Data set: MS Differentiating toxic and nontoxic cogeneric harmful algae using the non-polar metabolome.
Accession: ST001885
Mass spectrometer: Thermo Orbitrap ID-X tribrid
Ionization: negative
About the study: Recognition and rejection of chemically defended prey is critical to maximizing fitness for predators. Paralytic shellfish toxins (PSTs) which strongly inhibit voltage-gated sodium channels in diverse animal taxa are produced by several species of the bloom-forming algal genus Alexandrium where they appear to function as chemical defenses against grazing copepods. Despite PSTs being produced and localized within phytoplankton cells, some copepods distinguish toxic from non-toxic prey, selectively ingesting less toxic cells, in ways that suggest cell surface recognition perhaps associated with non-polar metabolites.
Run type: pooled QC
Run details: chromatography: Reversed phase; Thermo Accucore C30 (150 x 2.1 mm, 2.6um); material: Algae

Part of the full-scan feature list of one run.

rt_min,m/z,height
1.84,651.411,1.2e5
1.85,1049.533,1.7e5
1.85,875.444,1.5e5
1.86,353.212,5.8e5
1.86,707.470,4.2e5
1.86,257.213,3.9e5
1.86,443.338,2.2e5
1.86,733.381,2.1e5
1.86,449.164,2.1e5
1.87,159.975,2.8e5
1.87,861.434,2.5e5
1.87,725.379,1.8e5
1.87,395.244,1.7e5
1.87,921.450,1.4e5
1.87,756.433,1.3e5
1.87,629.225,1.3e5
1.87,519.274,1.3e5
1.87,156.981,1.2e5
1.88,341.206,1.8e5
1.88,627.411,1.7e5
1.88,463.265,1.3e5
1.88,826.460,1.3e5
1.89,497.349,5.0e5
1.89,1023.732,1.8e5
1.89,554.377,1.3e5
1.89,923.465,1.2e5
1.90,609.328,8.1e5
1.90,477.126,7.9e5
1.90,437.328,4.2e5
1.90,527.360,3.2e5
1.90,523.365,3.2e5
1.90,461.268,2.6e5
1.90,413.177,2.1e5
1.90,613.395,1.6e5
1.90,639.411,1.6e5
1.90,1001.387,1.4e5
1.91,869.548,3.5e5
1.91,823.542,2.8e5
1.91,491.194,2.6e5
1.91,537.184,2.6e5
1.91,509.349,2.3e5
1.91,935.465,1.8e5
1.91,299.099,1.7e5
1.91,1263.360,1.5e5
1.91,556.393,1.5e5
1.91,395.153,1.4e5
1.91,891.457,1.2e5
1.92,717.407,7.5e5
1.92,583.385,2.5e5
1.93,367.231,3.7e5
1.93,453.323,3.5e5
1.93,963.386,2.7e5
1.93,445.273,2.2e5
1.93,737.172,1.8e5
1.93,498.353,1.7e5
1.93,1247.365,1.6e5
1.93,767.494,1.4e5
1.93,439.286,1.4e5
1.93,325.275,1.2e5
1.93,635.435,1.2e5
1.93,735.524,1.2e5
1.94,483.274,3.3e5
1.94,170.833,2.7e5
1.94,559.327,2.3e5
1.94,264.161,2.1e5
1.94,765.534,2.0e5
1.94,168.836,2.0e5
1.94,383.223,1.7e5
1.94,1293.371,1.5e5
1.94,172.830,1.5e5
1.94,473.004,1.3e5
1.94,858.437,1.2e5
1.95,822.440,6.9e5
1.95,373.111,6.9e5
1.95,897.372,5.1e5
1.95,536.345,4.8e5
1.95,672.185,4.1e5
1.95,457.354,1.6e5
1.95,739.394,1.5e5
1.96,1299.540,3.0e5
1.96,229.196,1.5e5
1.96,568.393,1.2e5
1.96,1158.552,4.7e5
1.96,609.400,1.9e5
1.96,402.114,1.3e5
1.97,1465.970,1.7e5
1.97,585.400,1.6e5
1.98,451.343,7.6e5
1.98,327.254,6.3e5
1.98,828.567,4.6e5
1.98,588.375,4.4e5
1.98,597.400,3.5e5
1.98,553.376,3.3e5
1.98,412.315,3.0e5
1.98,417.211,2.3e5
1.98,512.368,2.1e5
1.98,664.323,2.0e5
1.98,543.391,1.5e5
1.98,341.004,1.5e5
1.98,384.320,1.4e5
